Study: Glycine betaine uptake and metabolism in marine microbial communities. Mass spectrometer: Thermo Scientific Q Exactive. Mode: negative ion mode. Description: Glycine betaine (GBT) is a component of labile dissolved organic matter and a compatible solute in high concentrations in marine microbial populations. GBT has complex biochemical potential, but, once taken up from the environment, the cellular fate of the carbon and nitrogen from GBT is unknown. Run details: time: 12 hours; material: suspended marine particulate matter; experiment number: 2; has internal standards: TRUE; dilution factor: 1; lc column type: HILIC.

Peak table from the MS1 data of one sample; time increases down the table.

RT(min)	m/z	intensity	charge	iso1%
5.03	133.0510	5.8e5	-	-
5.03	136.0506	5.6e5	-	-
5.03	148.0507	5.6e5	-	-
5.03	81.0446	5.4e5	-	-
5.03	147.0667	5.3e5	-	-
5.03	118.0400	5.2e5	-	-
5.03	131.0353	5.1e5	-	-
5.03	177.0776	5.0e5	-	-
5.03	123.0553	4.9e5	-	-
5.03	157.0511	4.9e5	-	-
5.03	134.0350	4.2e5	-	-
5.03	96.0556	3.5e5	-	-
5.03	144.0558	3.5e5	-	-
5.03	124.0506	3.4e5	-	-
5.03	175.0620	3.2e5	-	-
5.03	122.0349	3.1e5	-	-
5.03	173.0826	3.1e5	-	-
5.03	162.0777	3.1e5	-	-
5.03	110.0348	2.9e5	-	-
5.03	60.9568	2.9e5	-	-
5.03	149.0460	2.7e5	-	-
5.03	161.0460	2.5e5	-	-
5.03	189.0776	2.4e5	-	-
5.03	202.0730	2.4e5	-	-
5.03	108.0192	1.9e5	-	-
5.03	188.0931	1.6e5	-	-
5.03	116.0244	1.4e5	-	-
5.03	135.0554	1.2e5	-	-
5.04	60.9666	7.8e5	-	-
5.04	61.0167	7.1e5	-	-
5.04	178.0805	2.0e5	-	-
5.04	88.0028	1.2e5	-	-
5.06	180.0935	3.9e5	-	-
5.08	60.8696	6.7e5	-	-
5.08	194.9054	2.3e5	-	-
5.11	180.0896	2.1e5	-	-
5.12	122.9665	1.3e5	-	-
5.12	336.3276	1.0e5	-	-
5.12	141.0005	8.9e4	-	-
5.15	135.0965	1.5e5	-	-
5.15	169.0974	1.0e5	-	-
5.15	137.9396	8.3e4	-	-
5.17	60.9787	2.5e5	-	-
5.19	61.0270	2.8e5	-	-
5.20	65.0134	7.8e5	-	-
5.20	60.8695	7.2e5	-	-
5.20	82.0287	5.9e5	-	-
5.20	110.0348	4.3e5	-	-
5.20	111.0553	3.9e5	-	-
5.20	99.0189	3.7e5	-	-
5.20	95.0239	2.8e5	-	-
5.22	92.0243	7.1e5	-	-
5.22	150.0664	5.4e5	-	-
5.22	123.0554	5.4e5	-	-
5.22	86.0236	5.1e5	-	-
5.22	68.0130	4.7e5	-	-
5.22	136.0506	4.7e5	-	-
5.22	148.0508	4.5e5	-	-
5.22	81.0446	4.4e5	-	-
5.22	134.0351	4.2e5	-	-
5.22	177.0775	2.8e5	-	-
5.22	228.0599	2.4e5	-	-
5.22	65.9972	2.4e5	-	-
5.22	102.0549	1.4e5	-	-
5.23	105.0447	7.8e5	-	-
5.23	157.0512	7.5e5	-	-
5.23	163.0617	6.6e5	-	-
5.23	186.0781	6.1e5	-	-
5.23	159.0669	5.9e5	-	-
5.23	122.0349	3.9e5	-	-
5.23	146.0714	3.5e5	-	-
5.23	560.8764	1.8e5	-	-
5.23	61.0093	1.7e5	-	-
5.25	261.0964	4.0e5	-	-
5.25	61.0359	2.9e5	-	-
5.25	95.9830	1.6e5	-	-
5.25	90.9701	1.3e5	-	-
5.25	87.0189	1.1e5	-	-
5.26	134.0462	8.1e5	-	-
5.26	114.9351	5.6e5	-	-
5.26	239.1401	1.8e5	-	-
5.28	60.8697	7.7e5	-	-
5.28	188.9389	1.8e5	-	-
5.36	61.0167	7.1e5	-	-
5.36	61.9980	2.1e5	-	-
5.36	281.2489	1.3e5	-	-
5.36	94.0286	1.3e5	-	-
5.36	96.9589	1.2e5	-	-
5.36	162.0666	1.0e5	-	-
5.37	114.9351	5.0e5	-	-
5.37	184.9772	2.0e5	-	-
5.37	157.0117	1.1e5	-	-
5.39	114.0186	2.9e5	-	-
5.39	97.0396	1.4e5	-	-
5.40	60.8696	7.6e5	-	-
5.40	185.9696	3.9e5	-	-
5.40	199.0364	1.4e5	-	-
5.40	102.0548	9.7e4	-	-
5.42	61.0055	2.1e5	-	-
5.43	72.0079	1.6e5	-	-
5.45	128.0343	9.7e4	-	-
5.46	61.0025	5.0e5	-	-
5.46	140.9854	1.6e5	-	-
5.46	79.9561	1.1e5	-	-
5.46	88.0028	1.1e5	-	-
5.51	114.9351	5.5e5	-	-
5.51	165.0186	2.8e5	-	-
5.51	228.0555	2.2e5	-	-
5.51	311.1690	1.6e5	-	-
5.52	61.0165	8.2e5	-	-
5.52	60.8696	7.6e5	-	-
5.52	105.0447	3.8e5	-	-
5.52	121.0508	2.5e5	-	-
5.52	147.0667	1.9e5	-	-
5.54	100.0393	1.7e5	-	-
5.54	112.9362	1.6e5	-	-
5.57	61.0268	3.3e5	-	-
5.57	205.9558	1.2e5	-	-
5.57	90.9701	1.1e5	-	-
5.58	72.9919	1.0e5	-	-
5.62	88.0028	9.3e4	-	-
5.63	96.0080	1.2e5	-	-
5.65	60.8696	8.1e5	-	-
5.65	112.9981	1.5e5	-	-
5.65	216.0890	1.0e5	-	-
5.68	60.9566	3.6e5	-	-
5.68	214.0800	2.0e5	-	-
5.69	65.9972	2.0e5	-	-
5.71	560.8761	1.5e5	-	-
5.72	82.0399	7.6e5	-	-
5.72	114.9351	5.4e5	-	-
5.72	336.3277	1.2e5	-	-
5.75	61.0025	3.7e5	-	-
5.75	91.0388	9.0e4	-	-
5.77	72.9919	1.1e5	-	-
5.78	114.9351	5.4e5	-	-
5.78	124.0505	2.8e5	-	-
5.78	61.9983	2.1e5	-	-
5.78	97.0396	2.0e5	-	-
5.78	228.9318	1.9e5	-	-
5.78	123.9011	1.4e5	-	-
5.80	171.0668	8.0e5	-	-
5.80	157.0512	7.8e5	-	-
5.80	105.0447	7.5e5	-	-
5.80	133.0510	6.5e5	-	-
5.80	148.0507	6.4e5	-	-
5.80	186.0780	5.9e5	-	-
5.80	163.0617	5.9e5	-	-
5.80	147.0667	5.9e5	-	-
5.80	159.0668	5.0e5	-	-
5.80	123.0554	5.0e5	-	-
5.80	150.0664	4.9e5	-	-
5.80	162.0665	4.3e5	-	-
5.80	175.0618	4.3e5	-	-
5.80	134.0350	4.0e5	-	-
5.80	144.0559	3.9e5	-	-
5.80	122.0349	3.8e5	-	-
5.80	173.0825	3.5e5	-	-
5.80	90.0085	3.4e5	-	-
5.80	172.0622	3.2e5	-	-
5.80	189.0775	3.1e5	-	-
5.80	149.0459	2.7e5	-	-
5.80	200.0937	2.6e5	-	-
5.80	177.0775	2.4e5	-	-
5.80	173.0462	2.4e5	-	-
5.80	96.0556	2.2e5	-	-
5.80	225.0892	2.1e5	-	-
5.80	188.0930	2.1e5	-	-
5.80	146.0351	1.7e5	-	-
5.82	118.0400	5.1e5	-	-
5.82	198.0780	3.7e5	-	-
5.82	146.0714	2.8e5	-	-
5.82	203.0933	1.3e5	-	-
5.82	123.0666	1.1e5	-	-
5.85	61.0271	3.0e5	-	-
5.86	61.0165	7.3e5	-	-
5.86	172.0066	2.3e5	-	-
5.88	60.8696	8.4e5	-	-
5.88	92.0242	7.6e5	-	-
5.88	65.0133	6.9e5	-	-
5.88	61.0174	6.3e5	-	-
5.88	136.0506	5.7e5	-	-
5.88	81.0446	5.6e5	-	-
5.88	82.0286	5.6e5	-	-
5.88	110.0349	4.6e5	-	-
5.88	95.0240	3.4e5	-	-
5.88	138.0663	3.4e5	-	-
5.88	325.1846	1.6e5	-	-
5.91	122.9664	1.7e5	-	-
5.94	114.9351	6.6e5	-	-
5.94	135.0654	3.1e5	-	-
5.94	61.0047	2.2e5	-	-
5.94	92.0494	1.6e5	-	-
5.95	61.0271	3.1e5	-	-
5.95	102.0549	1.2e5	-	-
5.97	105.0447	5.1e5	-	-
6.00	111.0189	2.8e5	-	-
6.00	61.0097	1.9e5	-	-
6.00	74.9926	1.5e5	-	-
6.00	580.7452	1.0e5	-	-
